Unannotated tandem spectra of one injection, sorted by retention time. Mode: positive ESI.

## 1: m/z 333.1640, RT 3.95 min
HIGH, above 33% of base peak at m/z 91.055, 94.066, 102.089, 123.115, 174.128, 175.140, 177.132, 192.133, 204.120, 215.116, 223.093, 226.080, 252.025, 254.060, 255.077, 258.134, 285.187, 301.070, 302.075, 303.159, 331.107, 331.187.

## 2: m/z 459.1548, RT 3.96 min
HIGH, above 33% of base peak at m/z 144.982, 145.039, 146.108, 161.982, 192.937, 221.933, 222.152, 223.096, 254.911, 259.052, 260.059, 297.952, 316.977.
MID, 8-33% at m/z 191.012, 209.179, 210.023, 224.103, 251.046, 290.909, 301.867, 330.850, 359.242.

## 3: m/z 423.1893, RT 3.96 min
HIGH, above 33% of base peak at m/z 93.080, 154.009, 164.980, 223.087, 224.103.
MID, 8-33% at m/z 156.004, 174.086, 198.077, 203.930, 206.056, 225.102, 226.074, 233.988, 241.155, 293.042, 295.196, 325.216, 333.153, 339.218, 342.227, 351.218, 375.211.

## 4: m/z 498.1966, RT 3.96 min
HIGH, above 33% of base peak at m/z 297.104, 382.192.
MID, 8-33% at m/z 112.077, 147.080, 151.035, 160.950, 163.037, 165.036, 175.029, 189.041, 191.062, 192.141, 203.063, 229.064, 261.072, 263.085, 269.069, 298.109, 307.076, 352.118, 383.202, 384.194.

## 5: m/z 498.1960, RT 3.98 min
HIGH, above 33% of base peak at m/z 297.106, 382.195, 383.194.
MID, 8-33% at m/z 147.080, 163.031, 174.028, 189.046, 191.060, 192.136, 203.061, 263.087, 295.811, 298.110, 307.071, 384.193, 436.202.
LOW, below 8% at m/z 203.101, 252.122, 261.073, 262.079, 269.071, 369.126.

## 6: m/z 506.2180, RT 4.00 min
HIGH, above 33% of base peak at m/z 174.127, 315.096.
MID, 8-33% at m/z 91.054, 175.133, 192.138, 210.090, 226.084, 254.078, 268.093, 269.102, 270.109, 283.071, 298.093, 301.094, 316.100.
LOW, below 8% at m/z 193.140, 209.085, 239.087, 255.079, 285.060, 299.079, 313.078.

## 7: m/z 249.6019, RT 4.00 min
HIGH, above 33% of base peak at m/z 55.958, 78.110, 99.006, 105.068, 109.006, 134.072, 136.023, 145.913, 146.069, 147.076, 148.075, 149.056, 161.013, 163.030, 164.043, 174.095, 175.056, 189.053, 191.063, 192.062, 208.111, 217.079.

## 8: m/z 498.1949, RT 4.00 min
HIGH, above 33% of base peak at m/z 147.080, 163.055, 175.037, 186.038, 190.064, 215.031, 217.081, 241.050, 263.105, 269.065, 276.201, 297.105, 382.187, 383.198, 470.742.
MID, 8-33% at m/z 107.047, 137.004, 141.052, 163.027, 192.137, 292.922, 307.077.

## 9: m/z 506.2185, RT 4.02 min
HIGH, above 33% of base peak at m/z 174.127, 315.096.
MID, 8-33% at m/z 91.054, 175.129, 192.137, 210.091, 268.097, 269.101, 283.074, 298.092, 301.094, 316.100.
LOW, below 8% at m/z 92.058, 226.085, 227.087, 236.073, 243.087, 254.079, 284.072, 299.087, 302.103, 317.102.

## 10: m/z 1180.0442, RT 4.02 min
HIGH, above 33% of base peak at m/z 259.056, 943.998.
MID, 8-33% at m/z 107.967, 253.163, 260.059, 261.068, 277.063, 593.143, 652.642, 730.577, 750.907, 865.098, 944.986, 972.149.
LOW, below 8% at m/z 259.206, 612.721, 667.852, 868.960, 934.717, 946.443, 949.611, 951.102.

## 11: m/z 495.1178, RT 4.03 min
HIGH, above 33% of base peak at m/z 259.058.
MID, 8-33% at m/z 98.924, 116.108, 133.085, 143.090, 173.081, 208.052, 210.026, 214.923, 230.990, 243.916, 257.207, 259.136, 260.062, 261.063, 266.944, 277.001, 277.081, 320.067, 354.901, 413.111, 493.249.

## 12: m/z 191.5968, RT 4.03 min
HIGH, above 33% of base peak at m/z 88.008, 98.031, 114.090, 123.013, 136.023, 149.023, 149.055, 150.979, 151.027, 163.025.
MID, 8-33% at m/z 104.995, 121.027, 144.075, 150.032, 151.091.
LOW, below 8% at m/z 138.933.

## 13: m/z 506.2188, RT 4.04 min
HIGH, above 33% of base peak at m/z 174.127, 315.098.
MID, 8-33% at m/z 175.132, 192.137, 226.085, 268.094, 269.102, 298.096, 299.082, 316.101.
LOW, below 8% at m/z 91.054, 92.056, 208.078, 210.088, 241.066, 254.082, 283.070, 301.092, 317.100.

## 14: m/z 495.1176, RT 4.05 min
HIGH, above 33% of base peak at m/z 174.122, 259.057.
MID, 8-33% at m/z 120.020, 121.938, 129.070, 146.060, 158.961, 176.132, 207.028, 213.915, 222.143, 258.982, 259.258, 260.057, 288.920, 305.088, 376.840, 382.195, 415.786, 437.503, 460.333, 492.750.

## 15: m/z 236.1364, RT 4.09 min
HIGH, above 33% of base peak at m/z 136.053, 142.122.
MID, 8-33% at m/z 98.013, 102.091, 105.027, 107.087, 120.953, 123.114, 124.108, 125.032, 135.079, 138.049, 138.066, 143.125, 145.978, 151.169, 154.989, 156.975, 166.802, 176.000, 179.903, 218.930.

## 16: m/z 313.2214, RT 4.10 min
HIGH, above 33% of base peak at m/z 184.109, 185.123, 212.142.
MID, 8-33% at m/z 98.096, 99.102, 130.122, 145.053, 166.030, 183.098, 196.029, 197.120, 198.122, 206.951, 208.132, 210.130, 211.028, 212.111, 216.026, 226.906, 254.184, 260.069, 266.181.

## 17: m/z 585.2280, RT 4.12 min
HIGH, above 33% of base peak at m/z 136.042, 152.141, 162.089, 207.113.
MID, 8-33% at m/z 128.953, 144.079, 161.104, 163.093, 175.061, 177.108, 177.824, 179.119, 180.122, 271.878, 350.886, 401.989, 422.206, 423.203, 424.205, 448.807, 539.225, 557.245.

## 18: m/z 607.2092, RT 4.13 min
HIGH, above 33% of base peak at m/z 153.146, 162.094, 167.039, 204.023, 224.997, 226.142, 231.147, 353.144, 382.190, 401.148, 424.951, 442.798, 452.162, 607.213.
MID, 8-33% at m/z 136.045, 152.143, 163.098, 204.060, 294.871, 392.012, 537.013, 579.236.

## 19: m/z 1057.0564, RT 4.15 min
HIGH, above 33% of base peak at m/z 136.072, 136.110, 287.022, 391.047, 538.370, 540.826, 573.950, 607.235, 663.713, 672.154, 688.826, 810.996, 943.997.
MID, 8-33% at m/z 380.908, 535.967, 547.730, 557.537, 704.935, 854.384, 871.051, 941.637, 1029.290.

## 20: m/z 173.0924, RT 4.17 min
HIGH, above 33% of base peak at m/z 115.055, 116.937, 128.059, 129.069, 133.074, 134.024, 152.062, 156.034, 158.079, 159.074.

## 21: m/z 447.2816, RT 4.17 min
HIGH, above 33% of base peak at m/z 79.970, 127.007, 136.924, 141.132, 145.080, 175.114, 199.132, 236.066, 255.061, 266.987, 267.081, 275.070, 277.303, 306.881, 319.804, 334.047, 401.120, 412.016, 414.350, 414.869, 421.303.
MID, 8-33% at m/z 91.968.

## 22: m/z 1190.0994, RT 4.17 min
HIGH, above 33% of base peak at m/z 232.089, 644.123, 943.995.
MID, 8-33% at m/z 265.120, 266.051, 395.669, 498.737, 729.695, 739.335, 746.741, 747.769, 784.647, 812.640, 823.645, 824.862, 873.714, 921.100, 933.008, 944.981, 945.060, 949.735, 999.610.

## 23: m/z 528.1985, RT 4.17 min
HIGH, above 33% of base peak at m/z 174.127, 284.069.
MID, 8-33% at m/z 107.965, 145.097, 146.091, 175.130, 176.129, 279.106, 280.191, 285.090, 289.160, 304.953, 327.978, 332.129, 339.420, 348.961, 357.272, 359.234, 383.226, 432.170, 474.837, 525.266.

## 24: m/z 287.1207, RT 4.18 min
HIGH, above 33% of base peak at m/z 64.021, 89.110, 135.118, 159.104, 174.961, 185.121, 186.125, 197.884, 268.206, 269.206.
MID, 8-33% at m/z 121.012, 129.064, 144.096, 148.082, 156.079, 162.106, 171.042, 172.095, 184.111, 213.150, 240.170, 266.197.

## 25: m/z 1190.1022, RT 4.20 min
HIGH, above 33% of base peak at m/z 943.988, 944.990.
MID, 8-33% at m/z 269.108, 270.943, 293.165, 341.215, 353.101, 589.944, 611.845, 660.922, 669.036, 675.078, 676.988, 731.767, 801.158, 868.363, 880.305, 885.059, 904.157, 944.929, 946.022, 966.660.

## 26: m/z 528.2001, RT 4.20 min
HIGH, above 33% of base peak at m/z 91.056, 174.127, 272.969, 314.932, 361.789, 370.277, 436.971.
MID, 8-33% at m/z 148.922, 176.135, 185.138, 246.150, 272.893, 284.139, 285.120, 308.974, 332.866, 338.163, 361.021, 411.919, 412.800, 421.087, 461.252.

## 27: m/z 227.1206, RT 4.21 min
HIGH, above 33% of base peak at m/z 92.072, 100.953, 111.942, 116.968, 120.949, 121.091, 127.043, 128.003, 131.084, 136.985, 138.967, 139.005, 142.044, 144.060, 157.015, 157.065, 161.048, 170.052, 180.055, 200.009, 212.952, 213.013.

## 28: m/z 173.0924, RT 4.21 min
HIGH, above 33% of base peak at m/z 82.956, 87.863, 100.849, 118.074, 128.064, 129.072, 131.086, 139.054, 141.066, 145.068, 157.065, 158.069, 169.067.
MID, 8-33% at m/z 106.958, 113.967, 114.953, 146.982, 155.073, 155.986, 156.965, 160.108.

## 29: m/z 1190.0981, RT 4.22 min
HIGH, above 33% of base peak at m/z 943.981.
MID, 8-33% at m/z 107.967, 132.994, 174.133, 207.123, 213.909, 269.108, 575.768, 626.066, 647.917, 700.060, 711.306, 715.282, 760.800, 879.471, 879.648, 914.635, 915.027, 945.007, 979.212, 1039.679, 1090.360.

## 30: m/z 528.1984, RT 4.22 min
HIGH, above 33% of base peak at m/z 174.128.
MID, 8-33% at m/z 55.938, 82.945, 110.020, 160.030, 166.828, 175.131, 191.847, 195.075, 200.091, 210.996, 218.892, 264.935, 283.154, 300.865, 330.998, 342.912, 343.864, 369.224, 370.725, 435.835, 499.217.

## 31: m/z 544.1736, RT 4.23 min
HIGH, above 33% of base peak at m/z 174.127, 175.130, 188.026, 276.111, 282.103, 303.248, 424.471.
MID, 8-33% at m/z 196.051, 248.934, 299.072, 320.081, 330.169, 352.050, 365.155, 390.779, 400.243, 431.202, 443.414, 453.945, 460.153, 461.188, 507.505.

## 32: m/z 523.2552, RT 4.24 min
HIGH, above 33% of base peak at m/z 259.121, 288.142, 331.141, 332.135, 523.260.
MID, 8-33% at m/z 91.055, 96.956, 106.056, 195.962, 209.058, 221.102, 222.099, 233.103, 255.083, 287.106, 314.077, 333.141, 344.140, 387.214, 387.990, 421.834, 450.171.

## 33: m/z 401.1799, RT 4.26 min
HIGH, above 33% of base peak at m/z 154.100, 163.073, 163.925, 164.085, 167.057, 197.061.
MID, 8-33% at m/z 85.118, 97.076, 126.087, 135.079, 137.052, 146.093, 165.090, 173.089, 177.082, 179.048, 179.959, 195.806, 198.062, 274.928, 280.971, 337.073.

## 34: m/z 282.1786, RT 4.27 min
HIGH, above 33% of base peak at m/z 184.110.
MID, 8-33% at m/z 111.921, 115.966, 128.948, 135.095, 142.075, 154.071, 157.070, 165.888, 171.076, 176.973, 182.096, 185.115, 185.120, 196.113, 202.103, 208.109, 210.130, 212.142, 214.124, 224.142, 238.132.

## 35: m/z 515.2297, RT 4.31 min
HIGH, above 33% of base peak at m/z 269.114, 270.120.
MID, 8-33% at m/z 135.079, 287.124, 441.100.
LOW, below 8% at m/z 176.915, 188.070, 188.206, 198.069, 202.109, 203.141, 205.086, 209.110, 219.019, 248.139, 261.101, 268.120, 271.124, 273.102, 282.097, 291.084, 369.026.

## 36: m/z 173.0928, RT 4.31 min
HIGH, above 33% of base peak at m/z 115.055, 117.069, 128.056, 129.071, 130.073, 155.059, 156.831, 157.068, 158.075, 159.073.
MID, 8-33% at m/z 91.056, 103.054, 118.075, 120.918, 131.052, 139.056, 145.058, 145.097, 153.063, 155.081, 156.958, 173.092.

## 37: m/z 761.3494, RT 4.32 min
HIGH, above 33% of base peak at m/z 269.114.
MID, 8-33% at m/z 270.117, 287.122, 288.130.
LOW, below 8% at m/z 111.043, 132.985, 141.892, 144.886, 152.008, 163.012, 174.125, 184.863, 194.056, 217.775, 228.835, 258.835, 262.086, 287.083, 416.976, 467.235, 474.816, 647.898.

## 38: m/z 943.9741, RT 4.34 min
HIGH, above 33% of base peak at m/z 56.003, 269.125, 287.126, 288.143, 382.066, 412.816, 447.940, 507.483, 578.743, 592.814, 601.316, 602.224, 609.229, 655.891, 670.216, 683.841, 684.987, 688.523, 734.829, 757.927, 758.053, 864.900.

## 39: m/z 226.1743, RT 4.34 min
HIGH, above 33% of base peak at m/z 92.050, 98.958, 101.950, 104.960, 105.003, 109.030, 126.967, 150.068, 160.897, 161.064, 182.037, 184.971.
MID, 8-33% at m/z 106.081, 136.039, 213.022.

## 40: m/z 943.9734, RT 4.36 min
HIGH, above 33% of base peak at m/z 237.113, 291.980, 340.392, 402.780, 557.787, 564.761, 631.946, 642.891, 714.314, 943.969.
MID, 8-33% at m/z 100.054, 365.174, 403.048, 455.184, 505.879, 525.052, 562.058, 570.033, 658.779, 675.947, 834.787, 895.964.

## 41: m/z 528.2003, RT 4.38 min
HIGH, above 33% of base peak at m/z 174.126.
MID, 8-33% at m/z 51.940, 91.004, 91.058, 92.055, 100.133, 102.135, 121.846, 157.130, 175.129, 250.217, 317.055, 339.967, 350.141, 372.237.
LOW, below 8% at m/z 123.009, 176.131, 291.164, 314.212, 383.379, 395.484, 412.740.

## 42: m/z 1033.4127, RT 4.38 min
HIGH, above 33% of base peak at m/z 174.126.
MID, 8-33% at m/z 175.129, 528.206, 529.212.

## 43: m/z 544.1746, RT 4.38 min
HIGH, above 33% of base peak at m/z 132.134, 135.118, 174.125, 174.144, 175.133, 188.982, 241.074, 249.928, 250.895, 259.925, 298.130, 301.066, 302.892, 311.955, 312.883, 316.092, 398.891, 423.087, 433.939, 447.207, 481.518, 501.969.

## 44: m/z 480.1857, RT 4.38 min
HIGH, above 33% of base peak at m/z 147.080, 163.028, 191.063, 192.141, 297.105, 382.192, 383.201.
MID, 8-33% at m/z 95.047, 120.099, 136.022, 137.178, 141.963, 161.061, 174.088, 175.111, 215.031, 240.042, 257.077, 269.108, 382.853, 384.188, 437.190.

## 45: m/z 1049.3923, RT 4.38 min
HIGH, above 33% of base peak at m/z 174.129, 544.188, 545.168.
MID, 8-33% at m/z 120.868, 129.055, 175.072, 175.131, 292.909, 315.097, 316.098, 317.122, 445.886, 499.382, 506.231, 540.465, 542.892, 546.260, 730.643, 782.413, 831.117, 869.302, 877.072.

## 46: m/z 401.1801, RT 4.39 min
HIGH, above 33% of base peak at m/z 163.076, 164.082, 197.066.
MID, 8-33% at m/z 95.086, 105.072, 121.065, 123.044, 135.081, 141.071, 149.056, 160.988, 177.095, 187.121, 189.103, 196.881, 198.066, 240.213, 277.224, 286.884, 323.402, 347.238, 355.172.

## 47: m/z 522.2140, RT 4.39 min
HIGH, above 33% of base peak at m/z 107.963, 127.151, 174.123, 210.087, 237.107, 240.062, 254.080, 260.853, 269.105, 298.087, 301.086, 315.098, 316.103, 321.923, 324.868, 329.110, 341.219, 353.112, 385.881, 400.371, 440.794, 504.207.

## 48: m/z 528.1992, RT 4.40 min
HIGH, above 33% of base peak at m/z 174.126, 175.130.
MID, 8-33% at m/z 62.071, 63.921, 91.060, 144.075, 144.130, 148.839, 154.934, 156.166, 175.159, 176.135, 202.098, 202.933, 267.938, 268.935, 280.104, 375.192, 394.843, 413.245, 441.831.
LOW, below 8% at m/z 362.877.

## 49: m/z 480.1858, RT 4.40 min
HIGH, above 33% of base peak at m/z 95.092, 119.082, 147.082, 148.082, 150.024, 155.083, 161.016, 175.035, 192.134, 196.908, 202.101, 273.054, 285.830, 297.107, 297.162, 298.094, 298.125, 300.120, 306.045, 314.844, 328.162, 382.187.

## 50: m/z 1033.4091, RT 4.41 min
HIGH, above 33% of base peak at m/z 115.034, 170.107, 174.128, 175.133, 242.067, 400.905, 528.209.
MID, 8-33% at m/z 131.091, 150.962, 226.960, 414.918, 529.227, 530.228, 550.735, 639.731, 694.689, 721.707, 746.208, 771.434, 803.740, 815.946, 1010.729.

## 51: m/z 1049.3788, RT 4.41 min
HIGH, above 33% of base peak at m/z 129.046, 144.065, 174.125, 182.962, 250.176, 280.951, 544.220, 653.732, 676.258, 698.477, 789.382, 866.658.
MID, 8-33% at m/z 314.886, 530.219, 544.182, 548.197, 579.812, 664.986, 701.832, 707.729, 733.923, 977.346.

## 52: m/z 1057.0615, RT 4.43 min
HIGH, above 33% of base peak at m/z 136.068, 137.071, 174.125, 630.676, 668.341, 694.175, 713.724, 905.330, 943.975.
MID, 8-33% at m/z 189.053, 332.126, 341.826, 393.471, 542.303, 645.918, 650.641, 750.035, 755.923, 791.452, 800.144, 851.902, 857.214.

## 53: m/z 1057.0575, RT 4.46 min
HIGH, above 33% of base peak at m/z 108.956, 136.066, 371.013, 427.511, 432.013, 442.522, 466.839, 646.925, 649.773, 727.391, 784.948, 865.668, 890.575, 927.976, 928.049, 943.981.
MID, 8-33% at m/z 138.054, 577.246, 686.707, 710.113, 807.661, 948.773.

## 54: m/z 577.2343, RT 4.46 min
HIGH, above 33% of base peak at m/z 116.968, 123.051, 137.066, 149.128, 174.112, 177.122, 216.066, 231.154, 237.052, 245.163, 246.185, 250.028, 250.851, 295.114, 299.145, 309.117, 337.139, 351.244, 353.935, 430.149, 475.271, 537.065.

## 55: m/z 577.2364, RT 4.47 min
HIGH, above 33% of base peak at m/z 136.041, 137.068, 165.212, 175.122, 186.017, 187.004, 206.856, 207.008, 229.061, 235.171, 245.163, 246.178, 259.162, 297.117, 325.154, 330.890, 340.745, 361.978, 374.094, 485.531, 497.257, 503.223.

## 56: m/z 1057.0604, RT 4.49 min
HIGH, above 33% of base peak at m/z 128.948, 133.035, 136.067, 237.110, 250.189, 300.862, 440.765, 563.782, 621.001, 622.679, 667.723, 711.248, 729.588, 746.305, 795.679, 822.925, 943.987.
MID, 8-33% at m/z 345.168, 499.493, 577.245, 736.221, 842.684.

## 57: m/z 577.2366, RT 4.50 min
HIGH, above 33% of base peak at m/z 577.245.
MID, 8-33% at m/z 137.068, 245.162, 497.251.
LOW, below 8% at m/z 158.018, 175.120, 186.011, 188.080, 191.158, 229.060, 231.148, 235.177, 244.159, 246.157, 324.141, 337.147, 338.162, 339.145, 339.174, 353.156, 370.196, 498.260.

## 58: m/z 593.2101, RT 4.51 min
HIGH, above 33% of base peak at m/z 136.038, 366.266, 445.814, 493.236, 593.218.
MID, 8-33% at m/z 204.106, 213.856, 217.874, 247.113, 296.928, 441.919, 443.196, 471.032, 483.887, 490.266, 493.289, 516.078, 525.343, 543.991, 547.907, 576.103, 577.259.

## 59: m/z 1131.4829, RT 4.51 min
HIGH, above 33% of base peak at m/z 577.246, 578.249.
MID, 8-33% at m/z 579.243.
LOW, below 8% at m/z 580.245.

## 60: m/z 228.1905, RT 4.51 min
HIGH, above 33% of base peak at m/z 95.088, 101.019, 112.987, 115.053, 130.072, 131.084, 142.079, 158.097, 172.072, 173.073, 181.924, 184.108, 186.089, 187.093, 205.079.
MID, 8-33% at m/z 72.907, 123.117, 130.988, 137.974, 144.096, 171.107, 200.099.

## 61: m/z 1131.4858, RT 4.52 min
HIGH, above 33% of base peak at m/z 577.247.
MID, 8-33% at m/z 578.250, 579.247.

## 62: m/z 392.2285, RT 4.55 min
HIGH, above 33% of base peak at m/z 152.141, 177.133, 278.132.
MID, 8-33% at m/z 90.010, 107.088, 123.114, 134.095, 135.098, 149.019, 152.961, 175.072, 211.170, 216.100, 244.131, 247.072, 248.900, 256.005, 284.149, 292.854, 315.236, 340.194, 392.232.

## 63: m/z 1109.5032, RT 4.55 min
HIGH, above 33% of base peak at m/z 136.043, 177.139, 555.265, 556.268.
MID, 8-33% at m/z 178.136, 315.181, 316.180, 379.125, 392.233, 557.267.
LOW, below 8% at m/z 135.121, 138.037, 165.100, 244.101, 245.146, 379.170, 384.982, 393.229, 555.187, 558.262, 577.245.

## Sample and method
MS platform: maXis
Study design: A library of known pharmacologically active compounds was pooled by plate row and analysed by LC-MS/MS to build reference spectra for a spectral library. Each run holds a pool of compounds from one library stock plate, with no biological comparison.
Run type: standard
Extract: methanol
Dose: 10 µM
Study: NIH Pharmacologically Active Library
